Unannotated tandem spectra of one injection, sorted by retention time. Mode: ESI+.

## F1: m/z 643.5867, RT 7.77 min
| mz | RelativeIntensity % |
| --- | --- |
| 153.0058 | 11 |
| 155.0190 | 26 |
| 171.0142 | 100 |
| 172.0122 | 12 |
| 173.0138 | 12 |
| 184.0724 | 11 |
| 391.3095 | 50 |
| 392.3067 | 22 |
| 641.3636 | 12 |
| 643.5878 | 40 |

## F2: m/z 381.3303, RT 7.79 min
| mz | RelativeIntensity % |
| --- | --- |
| 95.0155 | 4 |
| 129.0471 | 24 |
| 131.0287 | 5 |
| 145.0428 | 25 |
| 146.0448 | 6 |
| 347.2828 | 5 |
| 363.3218 | 13 |
| 365.3028 | 6 |
| 379.3366 | 3 |
| 381.3300 | 100 |

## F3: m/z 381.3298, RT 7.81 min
| mz | RelativeIntensity % |
| --- | --- |
| 129.0473 | 39 |
| 130.0516 | 8 |
| 131.0280 | 7 |
| 145.0431 | 24 |
| 347.2920 | 4 |
| 363.3223 | 18 |
| 364.3208 | 6 |
| 365.3008 | 5 |
| 381.3301 | 100 |

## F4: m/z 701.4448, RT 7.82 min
| mz | RelativeIntensity % |
| --- | --- |
| 184.0730 | 36 |
| 226.9548 | 5 |
| 283.2667 | 3 |
| 439.3498 | 10 |
| 698.8988 | 3 |
| 699.4250 | 8 |
| 699.9204 | 4 |
| 701.4428 | 100 |

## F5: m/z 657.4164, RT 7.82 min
| mz | RelativeIntensity % |
| --- | --- |
| 184.0727 | 4 |
| 654.3747 | 2 |
| 655.3284 | 2 |
| 655.3958 | 3 |
| 657.4178 | 100 |

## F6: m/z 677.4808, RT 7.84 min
| mz | RelativeIntensity % |
| --- | --- |
| 184.0736 | 48 |
| 221.1477 | 2 |
| 350.2809 | 2 |
| 359.2854 | 6 |
| 359.7794 | 2 |
| 368.2878 | 11 |
| 368.7855 | 5 |
| 493.3924 | 3 |
| 494.3896 | 3 |
| 677.4832 | 100 |

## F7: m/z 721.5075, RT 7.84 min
| mz | RelativeIntensity % |
| --- | --- |
| 184.0741 | 35 |
| 283.0186 | 6 |
| 719.4750 | 6 |
| 721.5090 | 100 |

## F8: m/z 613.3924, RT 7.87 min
| mz | RelativeIntensity % |
| --- | --- |
| 184.0721 | 2 |
| 517.3517 | 1 |
| 611.3869 | 2 |
| 613.3918 | 100 |

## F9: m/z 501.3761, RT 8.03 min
| mz | RelativeIntensity % |
| --- | --- |
| 90.9769 | 5 |
| 184.0754 | 3 |
| 226.9532 | 3 |
| 499.3252 | 3 |
| 501.3761 | 100 |

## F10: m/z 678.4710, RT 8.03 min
| mz | RelativeIntensity % |
| --- | --- |
| 184.0737 | 100 |
| 185.0769 | 6 |
| 359.2840 | 8 |
| 368.2888 | 24 |
| 368.7887 | 13 |
| 369.2920 | 5 |
| 495.4050 | 11 |
| 496.4059 | 5 |
| 676.4037 | 5 |
| 678.4709 | 14 |

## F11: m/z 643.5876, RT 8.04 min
| mz | RelativeIntensity % |
| --- | --- |
| 137.0112 | 14 |
| 155.0202 | 32 |
| 171.0146 | 100 |
| 184.0743 | 22 |
| 309.2801 | 15 |
| 391.3073 | 60 |
| 392.3107 | 15 |
| 640.5554 | 13 |
| 641.3876 | 12 |
| 643.5864 | 26 |

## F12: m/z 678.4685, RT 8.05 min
| mz | RelativeIntensity % |
| --- | --- |
| 184.0733 | 100 |
| 185.0783 | 6 |
| 359.2850 | 10 |
| 359.7906 | 5 |
| 368.2883 | 16 |
| 368.7883 | 7 |
| 369.2881 | 4 |
| 495.4067 | 7 |
| 678.4734 | 13 |

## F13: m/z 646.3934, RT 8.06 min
| mz | RelativeIntensity % |
| --- | --- |
| 153.0042 | 11 |
| 155.0196 | 13 |
| 171.0148 | 64 |
| 184.0712 | 15 |
| 309.2796 | 16 |
| 391.3046 | 23 |
| 392.3059 | 12 |
| 643.5872 | 16 |
| 644.5946 | 14 |
| 646.3918 | 100 |

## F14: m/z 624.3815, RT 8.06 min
| mz | RelativeIntensity % |
| --- | --- |
| 455.9883 | 2 |
| 475.9931 | 3 |
| 477.9884 | 4 |
| 540.0066 | 11 |
| 558.0179 | 4 |
| 622.0292 | 100 |

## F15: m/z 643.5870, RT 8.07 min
| mz | RelativeIntensity % |
| --- | --- |
| 137.0079 | 13 |
| 155.0194 | 36 |
| 171.0147 | 100 |
| 172.0152 | 11 |
| 184.0747 | 9 |
| 309.2806 | 15 |
| 391.3059 | 36 |
| 392.3049 | 22 |
| 641.3936 | 8 |
| 643.5912 | 36 |

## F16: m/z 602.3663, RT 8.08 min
| mz | RelativeIntensity % |
| --- | --- |
| 184.0726 | 3 |
| 309.2803 | 8 |
| 310.2798 | 2 |
| 341.3044 | 3 |
| 505.3495 | 4 |
| 602.3646 | 100 |

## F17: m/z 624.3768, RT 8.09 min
| mz | RelativeIntensity % |
| --- | --- |
| 475.9948 | 2 |
| 477.9902 | 4 |
| 540.0068 | 11 |
| 558.0165 | 4 |
| 622.0293 | 100 |

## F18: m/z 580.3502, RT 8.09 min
| mz | RelativeIntensity % |
| --- | --- |
| 155.0120 | 2 |
| 184.0724 | 3 |
| 252.8794 | 2 |
| 309.2792 | 11 |
| 310.2833 | 3 |
| 341.3026 | 3 |
| 483.3652 | 2 |
| 577.3752 | 2 |
| 578.3298 | 2 |
| 580.3519 | 100 |

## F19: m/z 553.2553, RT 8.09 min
| mz | RelativeIntensity % |
| --- | --- |
| 309.2806 | 4 |
| 341.3097 | 3 |
| 419.1804 | 4 |
| 505.2219 | 3 |
| 551.3457 | 4 |
| 551.6331 | 3 |
| 553.2570 | 100 |

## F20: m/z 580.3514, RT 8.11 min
| mz | RelativeIntensity % |
| --- | --- |
| 81.0703 | 2 |
| 184.0723 | 6 |
| 283.2616 | 2 |
| 309.2788 | 14 |
| 310.2794 | 3 |
| 341.3065 | 3 |
| 483.3685 | 4 |
| 580.3528 | 100 |

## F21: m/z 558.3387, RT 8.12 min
| mz | RelativeIntensity % |
| --- | --- |
| 309.2789 | 11 |
| 310.2862 | 2 |
| 349.1809 | 2 |
| 461.3264 | 2 |
| 555.3546 | 2 |
| 558.3378 | 100 |

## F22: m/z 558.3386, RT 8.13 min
| mz | RelativeIntensity % |
| --- | --- |
| 226.9520 | 3 |
| 309.2794 | 8 |
| 310.2868 | 2 |
| 541.3691 | 2 |
| 555.2651 | 3 |
| 555.3813 | 2 |
| 556.4035 | 2 |
| 558.3387 | 100 |

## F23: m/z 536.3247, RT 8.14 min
| mz | RelativeIntensity % |
| --- | --- |
| 221.1508 | 6 |
| 251.1508 | 4 |
| 309.2776 | 9 |
| 310.2844 | 4 |
| 359.2809 | 7 |
| 359.7932 | 3 |
| 368.2875 | 13 |
| 368.7868 | 7 |
| 369.2849 | 4 |
| 536.3264 | 100 |

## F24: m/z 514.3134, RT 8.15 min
| mz | RelativeIntensity % |
| --- | --- |
| 212.1439 | 9 |
| 221.1518 | 15 |
| 235.9666 | 9 |
| 251.1503 | 10 |
| 309.2782 | 13 |
| 359.2848 | 11 |
| 359.7866 | 10 |
| 368.2891 | 36 |
| 368.7913 | 23 |
| 514.3149 | 100 |

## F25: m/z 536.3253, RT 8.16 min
| mz | RelativeIntensity % |
| --- | --- |
| 212.1450 | 6 |
| 221.1512 | 6 |
| 242.1472 | 6 |
| 309.2784 | 11 |
| 359.2811 | 6 |
| 359.7809 | 5 |
| 368.2887 | 17 |
| 368.7872 | 11 |
| 369.2849 | 6 |
| 536.3252 | 100 |

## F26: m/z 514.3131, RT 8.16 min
| mz | RelativeIntensity % |
| --- | --- |
| 184.0723 | 7 |
| 212.9526 | 8 |
| 221.1500 | 12 |
| 242.1471 | 11 |
| 309.2802 | 13 |
| 359.2913 | 10 |
| 368.2907 | 29 |
| 368.7900 | 15 |
| 511.3623 | 6 |
| 514.3132 | 100 |

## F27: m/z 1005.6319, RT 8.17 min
| mz | RelativeIntensity % |
| --- | --- |
| 184.0724 | 2 |
| 309.2760 | 5 |
| 1003.5162 | 2 |
| 1005.6340 | 100 |

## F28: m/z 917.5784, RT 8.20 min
| mz | RelativeIntensity % |
| --- | --- |
| 133.0824 | 1 |
| 184.0733 | 5 |
| 309.2836 | 3 |
| 310.2845 | 3 |
| 915.5439 | 2 |
| 917.5812 | 100 |

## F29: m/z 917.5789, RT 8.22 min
| mz | RelativeIntensity % |
| --- | --- |
| 184.0747 | 7 |
| 309.2827 | 5 |
| 310.2919 | 3 |
| 915.5746 | 2 |
| 917.5812 | 100 |

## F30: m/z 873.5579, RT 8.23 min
| mz | RelativeIntensity % |
| --- | --- |
| 184.0737 | 21 |
| 185.0775 | 3 |
| 309.2819 | 2 |
| 870.5082 | 3 |
| 871.5507 | 3 |
| 873.5538 | 100 |

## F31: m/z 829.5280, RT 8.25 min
| mz | RelativeIntensity % |
| --- | --- |
| 133.0862 | 4 |
| 184.0736 | 35 |
| 185.0775 | 3 |
| 309.2776 | 7 |
| 310.2873 | 3 |
| 315.1949 | 2 |
| 747.0117 | 3 |
| 826.4780 | 4 |
| 827.5231 | 3 |
| 829.5295 | 100 |

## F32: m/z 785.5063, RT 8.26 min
| mz | RelativeIntensity % |
| --- | --- |
| 184.0731 | 19 |
| 226.9558 | 3 |
| 309.2820 | 4 |
| 310.2818 | 2 |
| 785.5020 | 100 |

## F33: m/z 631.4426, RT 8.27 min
| mz | RelativeIntensity % |
| --- | --- |
| 140.0670 | 2 |
| 184.0729 | 8 |
| 226.9567 | 3 |
| 339.2867 | 2 |
| 439.2995 | 2 |
| 628.4099 | 3 |
| 629.4242 | 13 |
| 631.4395 | 100 |

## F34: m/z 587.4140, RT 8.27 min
| mz | RelativeIntensity % |
| --- | --- |
| 305.2436 | 3 |
| 567.3914 | 3 |
| 585.3969 | 15 |
| 587.4127 | 100 |

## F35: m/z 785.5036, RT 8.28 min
| mz | RelativeIntensity % |
| --- | --- |
| 184.0735 | 36 |
| 226.9519 | 5 |
| 309.2792 | 12 |
| 782.4719 | 5 |
| 783.4827 | 5 |
| 785.5025 | 100 |

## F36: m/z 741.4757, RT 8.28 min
| mz | RelativeIntensity % |
| --- | --- |
| 184.0743 | 21 |
| 310.2827 | 4 |
| 725.4118 | 4 |
| 738.9909 | 4 |
| 739.4489 | 4 |
| 741.4768 | 100 |

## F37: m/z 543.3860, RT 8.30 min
| mz | RelativeIntensity % |
| --- | --- |
| 287.1142 | 2 |
| 331.3036 | 2 |
| 443.2401 | 2 |
| 447.3040 | 2 |
| 523.3546 | 2 |
| 523.4149 | 1 |
| 540.3519 | 1 |
| 541.3719 | 12 |
| 543.3865 | 100 |

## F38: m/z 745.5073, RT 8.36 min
| mz | RelativeIntensity % |
| --- | --- |
| 184.0735 | 8 |
| 310.2831 | 3 |
| 741.4808 | 2 |
| 742.4203 | 2 |
| 742.4587 | 2 |
| 742.4931 | 2 |
| 743.4302 | 4 |
| 743.4868 | 6 |
| 745.5075 | 100 |

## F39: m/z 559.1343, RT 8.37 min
| mz | RelativeIntensity % |
| --- | --- |
| 223.0642 | 7 |
| 224.0640 | 7 |
| 225.0578 | 7 |
| 285.0107 | 6 |
| 287.0085 | 4 |
| 299.0632 | 5 |
| 301.0617 | 10 |
| 356.0746 | 6 |
| 357.0676 | 14 |
| 559.1316 | 100 |

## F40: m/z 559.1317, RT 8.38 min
| mz | RelativeIntensity % |
| --- | --- |
| 223.0644 | 8 |
| 224.0659 | 5 |
| 225.0594 | 7 |
| 227.0393 | 6 |
| 287.0086 | 5 |
| 299.0601 | 7 |
| 300.0637 | 6 |
| 301.0597 | 9 |
| 357.0692 | 11 |
| 559.1323 | 100 |

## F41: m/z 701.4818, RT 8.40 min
| mz | RelativeIntensity % |
| --- | --- |
| 158.9626 | 2 |
| 184.0746 | 5 |
| 226.9535 | 5 |
| 341.3039 | 2 |
| 698.4488 | 2 |
| 699.4514 | 11 |
| 701.4792 | 100 |

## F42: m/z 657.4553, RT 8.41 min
| mz | RelativeIntensity % |
| --- | --- |
| 184.0740 | 2 |
| 341.3057 | 1 |
| 654.4250 | 1 |
| 655.4373 | 5 |
| 657.4551 | 100 |

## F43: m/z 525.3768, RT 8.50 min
| mz | RelativeIntensity % |
| --- | --- |
| 184.0766 | 1 |
| 184.8902 | 3 |
| 331.3067 | 1 |
| 341.2978 | 2 |
| 509.3438 | 1 |
| 523.2812 | 1 |
| 523.3606 | 18 |
| 525.3762 | 100 |

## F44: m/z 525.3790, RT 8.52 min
| mz | RelativeIntensity % |
| --- | --- |
| 155.0094 | 4 |
| 184.8864 | 5 |
| 252.8775 | 8 |
| 266.9989 | 6 |
| 331.3000 | 7 |
| 509.3380 | 5 |
| 522.3432 | 9 |
| 522.5909 | 7 |
| 523.3607 | 48 |
| 525.3768 | 100 |

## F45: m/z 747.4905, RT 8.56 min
| mz | RelativeIntensity % |
| --- | --- |
| 184.0712 | 5 |
| 293.2139 | 2 |
| 605.4800 | 4 |
| 606.4805 | 3 |
| 744.4110 | 3 |
| 744.4674 | 6 |
| 745.4024 | 3 |
| 745.4841 | 3 |
| 745.5151 | 4 |
| 747.4871 | 100 |

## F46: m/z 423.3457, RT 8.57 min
| mz | RelativeIntensity % |
| --- | --- |
| 184.1339 | 4 |
| 242.2815 | 10 |
| 421.2325 | 5 |
| 423.3446 | 100 |

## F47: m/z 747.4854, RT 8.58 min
| mz | RelativeIntensity % |
| --- | --- |
| 184.0737 | 2 |
| 605.4772 | 4 |
| 744.4395 | 2 |
| 745.3870 | 2 |
| 745.4524 | 4 |
| 745.4948 | 3 |
| 747.4893 | 100 |

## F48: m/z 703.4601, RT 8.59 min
| mz | RelativeIntensity % |
| --- | --- |
| 184.0719 | 3 |
| 223.0627 | 3 |
| 226.9524 | 5 |
| 299.0624 | 2 |
| 355.0718 | 2 |
| 685.4537 | 2 |
| 686.4567 | 2 |
| 700.4354 | 3 |
| 701.4500 | 2 |
| 703.4604 | 100 |

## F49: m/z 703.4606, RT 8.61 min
| mz | RelativeIntensity % |
| --- | --- |
| 184.0736 | 4 |
| 223.0621 | 2 |
| 226.9532 | 3 |
| 299.0605 | 2 |
| 355.0667 | 1 |
| 423.3385 | 2 |
| 700.4359 | 3 |
| 701.3849 | 1 |
| 701.4360 | 2 |
| 703.4617 | 100 |

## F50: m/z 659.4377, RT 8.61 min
| mz | RelativeIntensity % |
| --- | --- |
| 184.0725 | 1 |
| 641.4297 | 1 |
| 642.4340 | 1 |
| 656.4105 | 2 |
| 657.4210 | 1 |
| 659.4350 | 100 |

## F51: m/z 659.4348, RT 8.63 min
| mz | RelativeIntensity % |
| --- | --- |
| 252.8695 | 1 |
| 283.2629 | 1 |
| 641.3843 | 1 |
| 641.4283 | 1 |
| 656.4175 | 1 |
| 657.3889 | 1 |
| 657.4310 | 1 |
| 657.5079 | 1 |
| 659.4343 | 100 |

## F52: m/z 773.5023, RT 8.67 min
| mz | RelativeIntensity % |
| --- | --- |
| 184.0733 | 3 |
| 226.9511 | 3 |
| 293.2132 | 1 |
| 310.2870 | 2 |
| 631.4982 | 2 |
| 632.5002 | 1 |
| 770.4062 | 1 |
| 770.4677 | 4 |
| 771.4634 | 2 |
| 773.5027 | 100 |

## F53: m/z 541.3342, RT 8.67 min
| mz | RelativeIntensity % |
| --- | --- |
| 259.0840 | 4 |
| 287.1086 | 3 |
| 465.3221 | 3 |
| 469.3114 | 18 |
| 470.3152 | 6 |
| 495.3384 | 2 |
| 523.3608 | 2 |
| 539.3537 | 6 |
| 539.4077 | 4 |
| 541.3343 | 100 |

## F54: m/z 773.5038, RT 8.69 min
| mz | RelativeIntensity % |
| --- | --- |
| 184.0731 | 3 |
| 226.9510 | 2 |
| 309.2797 | 3 |
| 310.2820 | 1 |
| 362.9242 | 1 |
| 631.4949 | 2 |
| 769.4655 | 1 |
| 770.4980 | 1 |
| 771.4827 | 2 |
| 773.5030 | 100 |

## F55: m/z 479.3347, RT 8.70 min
| mz | RelativeIntensity % |
| --- | --- |
| 167.0653 | 5 |
| 283.2671 | 7 |
| 313.2712 | 10 |
| 477.3410 | 7 |
| 479.3361 | 100 |

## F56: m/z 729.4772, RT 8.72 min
| mz | RelativeIntensity % |
| --- | --- |
| 184.0731 | 1 |
| 309.2773 | 1 |
| 310.2840 | 1 |
| 320.8646 | 1 |
| 337.1053 | 2 |
| 726.4453 | 1 |
| 727.4658 | 1 |
| 729.4759 | 100 |

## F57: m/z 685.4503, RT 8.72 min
| mz | RelativeIntensity % |
| --- | --- |
| 309.2819 | 1 |
| 310.2833 | 1 |
| 353.2854 | 8 |
| 354.2890 | 3 |
| 522.9117 | 1 |
| 682.4279 | 1 |
| 683.4370 | 2 |
| 685.4506 | 100 |

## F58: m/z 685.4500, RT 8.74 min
| mz | RelativeIntensity % |
| --- | --- |
| 309.2785 | 1 |
| 310.2826 | 1 |
| 353.2842 | 7 |
| 354.2872 | 2 |
| 355.2851 | 1 |
| 366.7665 | 1 |
| 682.4146 | 1 |
| 683.4510 | 2 |
| 685.4500 | 100 |

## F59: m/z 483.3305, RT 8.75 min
| mz | RelativeIntensity % |
| --- | --- |
| 284.2681 | 1 |
| 480.2722 | 2 |
| 483.3292 | 100 |

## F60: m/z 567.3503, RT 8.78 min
| mz | RelativeIntensity % |
| --- | --- |
| 90.9774 | 6 |
| 158.9638 | 9 |
| 226.9517 | 10 |
| 283.2686 | 2 |
| 495.3297 | 17 |
| 496.3316 | 6 |
| 564.3860 | 2 |
| 565.3679 | 4 |
| 565.4097 | 2 |
| 567.3509 | 100 |

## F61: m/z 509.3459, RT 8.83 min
| mz | RelativeIntensity % |
| --- | --- |
| 507.3574 | 2 |
| 509.3451 | 100 |

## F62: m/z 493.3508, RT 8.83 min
| mz | RelativeIntensity % |
| --- | --- |
| 90.9781 | 5 |
| 158.9616 | 5 |
| 181.0844 | 5 |
| 184.0751 | 5 |
| 184.8876 | 8 |
| 237.1101 | 6 |
| 313.2719 | 5 |
| 491.3794 | 7 |
| 493.3498 | 100 |

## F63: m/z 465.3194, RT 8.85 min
| mz | RelativeIntensity % |
| --- | --- |
| 242.2111 | 2 |
| 270.2476 | 5 |
| 341.3085 | 3 |
| 465.3186 | 100 |

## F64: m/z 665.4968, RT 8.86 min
| mz | RelativeIntensity % |
| --- | --- |
| 171.0132 | 6 |
| 184.0697 | 3 |
| 226.9533 | 4 |
| 353.2318 | 10 |
| 354.2390 | 4 |
| 391.3034 | 4 |
| 409.2556 | 6 |
| 663.3980 | 6 |
| 663.4741 | 5 |
| 665.4969 | 100 |

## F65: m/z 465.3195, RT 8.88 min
| mz | RelativeIntensity % |
| --- | --- |
| 242.2149 | 2 |
| 270.2435 | 2 |
| 341.3078 | 2 |
| 342.3069 | 1 |
| 465.3190 | 100 |

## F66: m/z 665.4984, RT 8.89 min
| mz | RelativeIntensity % |
| --- | --- |
| 155.0163 | 5 |
| 184.0748 | 9 |
| 311.3018 | 4 |
| 353.2315 | 5 |
| 409.2524 | 7 |
| 410.2666 | 5 |
| 662.4426 | 5 |
| 663.4016 | 5 |
| 663.4714 | 10 |
| 665.4951 | 100 |

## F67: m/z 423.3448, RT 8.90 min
| mz | RelativeIntensity % |
| --- | --- |
| 184.8893 | 5 |
| 248.1630 | 4 |
| 321.1445 | 6 |
| 421.2347 | 5 |
| 421.2939 | 17 |
| 423.3449 | 100 |

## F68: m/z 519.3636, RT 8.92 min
| mz | RelativeIntensity % |
| --- | --- |
| 181.0795 | 9 |
| 516.3118 | 5 |
| 516.3685 | 4 |
| 517.3563 | 11 |
| 517.4273 | 4 |
| 519.3671 | 100 |

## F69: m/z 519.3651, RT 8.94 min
| mz | RelativeIntensity % |
| --- | --- |
| 181.0858 | 6 |
| 339.2946 | 4 |
| 517.3755 | 8 |
| 519.3650 | 100 |

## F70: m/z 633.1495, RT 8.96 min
| mz | RelativeIntensity % |
| --- | --- |
| 223.0641 | 7 |
| 299.0628 | 5 |
| 300.0622 | 5 |
| 301.0591 | 6 |
| 355.0700 | 7 |
| 356.0711 | 8 |
| 357.0680 | 16 |
| 358.0677 | 4 |
| 361.0260 | 5 |
| 633.1504 | 100 |

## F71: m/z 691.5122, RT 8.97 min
| mz | RelativeIntensity % |
| --- | --- |
| 226.9510 | 4 |
| 265.1445 | 4 |
| 353.2322 | 11 |
| 409.2505 | 9 |
| 505.3481 | 8 |
| 506.3536 | 5 |
| 688.4630 | 6 |
| 689.4454 | 11 |
| 689.4927 | 27 |
| 691.5130 | 100 |

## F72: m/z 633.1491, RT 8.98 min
| mz | RelativeIntensity % |
| --- | --- |
| 223.0643 | 9 |
| 225.0477 | 6 |
| 226.9520 | 5 |
| 285.0099 | 5 |
| 287.0070 | 6 |
| 299.0617 | 5 |
| 301.0582 | 8 |
| 355.0703 | 8 |
| 357.0686 | 17 |
| 633.1501 | 100 |

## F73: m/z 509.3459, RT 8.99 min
| mz | RelativeIntensity % |
| --- | --- |
| 90.9784 | 8 |
| 195.1009 | 10 |
| 251.1251 | 5 |
| 507.3678 | 100 |
| 509.3466 | 63 |

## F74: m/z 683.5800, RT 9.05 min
| mz | RelativeIntensity % |
| --- | --- |
| 184.0711 | 3 |
| 353.2861 | 100 |
| 354.2873 | 37 |
| 355.2847 | 6 |
| 356.2786 | 3 |
| 368.2887 | 5 |
| 681.4296 | 3 |

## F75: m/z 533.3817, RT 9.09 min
| mz | RelativeIntensity % |
| --- | --- |
| 158.9685 | 7 |
| 195.0998 | 10 |
| 226.9526 | 5 |
| 229.1438 | 4 |
| 251.1284 | 6 |
| 339.2894 | 10 |
| 512.3618 | 5 |
| 531.3837 | 9 |
| 533.3798 | 100 |

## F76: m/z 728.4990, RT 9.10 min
| mz | RelativeIntensity % |
| --- | --- |
| 226.9521 | 5 |
| 320.8608 | 8 |
| 589.4792 | 7 |
| 725.4435 | 7 |
| 726.4828 | 7 |
| 728.4947 | 100 |

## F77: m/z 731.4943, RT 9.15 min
| mz | RelativeIntensity % |
| --- | --- |
| 184.0743 | 4 |
| 226.9525 | 17 |
| 320.8644 | 9 |
| 388.8507 | 4 |
| 727.9903 | 4 |
| 728.4052 | 4 |
| 728.5021 | 30 |
| 728.9974 | 32 |
| 729.4988 | 12 |
| 731.4909 | 100 |

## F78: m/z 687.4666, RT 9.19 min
| mz | RelativeIntensity % |
| --- | --- |
| 184.0726 | 1 |
| 216.9196 | 2 |
| 346.7877 | 1 |
| 425.2712 | 1 |
| 684.4473 | 2 |
| 684.9568 | 1 |
| 685.4314 | 5 |
| 687.4667 | 100 |

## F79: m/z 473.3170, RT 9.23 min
| mz | RelativeIntensity % |
| --- | --- |
| 171.0133 | 7 |
| 184.8888 | 7 |
| 249.0684 | 18 |
| 305.1303 | 51 |
| 306.1333 | 11 |
| 361.1952 | 100 |
| 362.1968 | 26 |
| 417.2554 | 16 |
| 418.2616 | 7 |
| 471.3698 | 5 |

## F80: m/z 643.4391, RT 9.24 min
| mz | RelativeIntensity % |
| --- | --- |
| 90.9772 | 1 |
| 107.9658 | 1 |
| 158.9626 | 1 |
| 216.9231 | 1 |
| 226.9500 | 2 |
| 265.9661 | 1 |
| 508.3680 | 1 |
| 640.4008 | 1 |
| 641.4190 | 1 |
| 643.4396 | 100 |

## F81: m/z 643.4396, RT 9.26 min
| mz | RelativeIntensity % |
| --- | --- |
| 158.9620 | 5 |
| 184.8885 | 3 |
| 200.9502 | 5 |
| 226.9525 | 5 |
| 641.4397 | 7 |
| 643.4404 | 100 |

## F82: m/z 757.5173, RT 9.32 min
| mz | RelativeIntensity % |
| --- | --- |
| 90.9740 | 6 |
| 158.9631 | 5 |
| 184.0723 | 11 |
| 216.9234 | 9 |
| 226.9487 | 14 |
| 265.9600 | 5 |
| 615.5013 | 6 |
| 617.5093 | 6 |
| 755.4727 | 5 |
| 757.5212 | 100 |

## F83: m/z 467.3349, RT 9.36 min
| mz | RelativeIntensity % |
| --- | --- |
| 90.9768 | 2 |
| 129.9867 | 4 |
| 158.9668 | 2 |
| 184.8889 | 2 |
| 465.2362 | 3 |
| 467.3349 | 100 |

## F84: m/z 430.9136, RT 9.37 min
| mz | RelativeIntensity % |
| --- | --- |
| 90.9753 | 56 |
| 158.9647 | 100 |
| 197.0138 | 29 |
| 213.0054 | 14 |
| 214.9878 | 13 |
| 217.0030 | 13 |
| 226.9520 | 50 |
| 229.0064 | 15 |
| 232.9980 | 17 |
| 247.0146 | 32 |

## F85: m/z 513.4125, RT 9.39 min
| mz | RelativeIntensity % |
| --- | --- |
| 90.9769 | 4 |
| 107.9676 | 3 |
| 129.9881 | 2 |
| 158.9672 | 6 |
| 184.8879 | 7 |
| 226.9552 | 4 |
| 252.8765 | 3 |
| 511.3603 | 18 |
| 513.4132 | 100 |

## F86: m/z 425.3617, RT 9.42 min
| mz | RelativeIntensity % |
| --- | --- |
| 184.8875 | 12 |
| 425.3617 | 100 |

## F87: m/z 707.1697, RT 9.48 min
| mz | RelativeIntensity % |
| --- | --- |
| 223.0640 | 7 |
| 226.9512 | 6 |
| 299.0624 | 8 |
| 301.0633 | 7 |
| 355.0692 | 7 |
| 356.0704 | 7 |
| 357.0673 | 12 |
| 361.0269 | 6 |
| 705.4476 | 5 |
| 707.1689 | 100 |

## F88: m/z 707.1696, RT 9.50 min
| mz | RelativeIntensity % |
| --- | --- |
| 223.0642 | 6 |
| 299.0617 | 8 |
| 300.0648 | 6 |
| 301.0625 | 6 |
| 355.0693 | 9 |
| 356.0707 | 7 |
| 357.0683 | 13 |
| 358.0664 | 5 |
| 361.0265 | 7 |
| 707.1674 | 100 |

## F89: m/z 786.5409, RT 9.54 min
| mz | RelativeIntensity % |
| --- | --- |
| 129.9872 | 9 |
| 158.9637 | 18 |
| 184.0726 | 11 |
| 216.9236 | 6 |
| 226.9510 | 33 |
| 243.9457 | 9 |
| 320.8625 | 9 |
| 341.3111 | 6 |
| 362.9291 | 11 |
| 786.5382 | 100 |

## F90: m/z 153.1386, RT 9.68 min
| mz | RelativeIntensity % |
| --- | --- |
| 96.0815 | 9 |
| 111.0944 | 8 |
| 125.1097 | 13 |
| 151.1250 | 5 |
| 153.1392 | 100 |

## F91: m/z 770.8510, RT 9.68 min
| mz | RelativeIntensity % |
| --- | --- |
| 158.9647 | 22 |
| 184.0763 | 5 |
| 226.9519 | 100 |
| 243.9398 | 4 |
| 265.9613 | 8 |
| 294.9399 | 9 |
| 362.9265 | 24 |
| 430.9149 | 16 |
| 627.5331 | 4 |
| 767.4734 | 4 |

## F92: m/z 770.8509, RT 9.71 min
| mz | RelativeIntensity % |
| --- | --- |
| 90.9746 | 5 |
| 158.9644 | 25 |
| 226.9512 | 100 |
| 265.9636 | 7 |
| 294.9386 | 9 |
| 320.8663 | 6 |
| 361.2704 | 6 |
| 362.9264 | 26 |
| 430.9163 | 9 |
| 768.4796 | 5 |

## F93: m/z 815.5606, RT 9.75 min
| mz | RelativeIntensity % |
| --- | --- |
| 117.0913 | 5 |
| 158.9648 | 13 |
| 184.0755 | 10 |
| 200.9504 | 5 |
| 216.9212 | 9 |
| 226.9523 | 40 |
| 227.9572 | 5 |
| 320.8607 | 7 |
| 352.8104 | 5 |
| 815.5621 | 100 |

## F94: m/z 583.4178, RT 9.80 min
| mz | RelativeIntensity % |
| --- | --- |
| 106.9503 | 4 |
| 107.9664 | 6 |
| 128.9544 | 4 |
| 158.9647 | 16 |
| 184.8917 | 7 |
| 226.9531 | 14 |
| 242.8515 | 4 |
| 243.9427 | 6 |
| 252.8743 | 9 |
| 583.4186 | 100 |

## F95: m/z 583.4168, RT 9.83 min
| mz | RelativeIntensity % |
| --- | --- |
| 90.9758 | 10 |
| 129.9860 | 6 |
| 158.9647 | 15 |
| 184.8872 | 8 |
| 226.9521 | 27 |
| 243.9357 | 4 |
| 252.8768 | 9 |
| 583.4197 | 100 |

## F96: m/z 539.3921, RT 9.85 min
| mz | RelativeIntensity % |
| --- | --- |
| 90.9749 | 8 |
| 129.9866 | 26 |
| 158.9645 | 11 |
| 184.8890 | 12 |
| 197.9765 | 9 |
| 200.9517 | 15 |
| 226.9514 | 7 |
| 252.8797 | 5 |
| 265.9625 | 11 |
| 539.3946 | 100 |

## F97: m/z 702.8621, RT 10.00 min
| mz | RelativeIntensity % |
| --- | --- |
| 90.9786 | 5 |
| 129.9894 | 2 |
| 158.9647 | 23 |
| 226.8915 | 2 |
| 226.9520 | 100 |
| 265.9632 | 6 |
| 294.9400 | 6 |
| 362.9291 | 14 |
| 430.9111 | 10 |

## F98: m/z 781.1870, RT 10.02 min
| mz | RelativeIntensity % |
| --- | --- |
| 216.9238 | 10 |
| 223.0629 | 11 |
| 226.9525 | 32 |
| 265.9656 | 8 |
| 299.0583 | 7 |
| 355.0707 | 18 |
| 356.0701 | 13 |
| 357.0691 | 19 |
| 361.0205 | 8 |
| 781.1880 | 100 |

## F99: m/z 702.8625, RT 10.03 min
| mz | RelativeIntensity % |
| --- | --- |
| 90.9779 | 10 |
| 158.9639 | 23 |
| 200.9502 | 2 |
| 216.9165 | 2 |
| 226.9206 | 4 |
| 226.9520 | 100 |
| 265.9653 | 6 |
| 294.9400 | 6 |
| 362.9261 | 12 |
| 430.9138 | 9 |

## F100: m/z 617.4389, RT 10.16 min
| mz | RelativeIntensity % |
| --- | --- |
| 158.9648 | 21 |
| 226.9533 | 28 |
| 393.9685 | 22 |
| 455.9884 | 16 |
| 477.9933 | 30 |
| 540.0065 | 89 |
| 558.0146 | 30 |
| 573.4520 | 52 |
| 574.4509 | 19 |
| 617.4372 | 100 |

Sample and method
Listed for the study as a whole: Mus musculus, Trypanosoma cruzi
MS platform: impact
Sample: method: LC-MS C18 positive ESI, maXis Impact
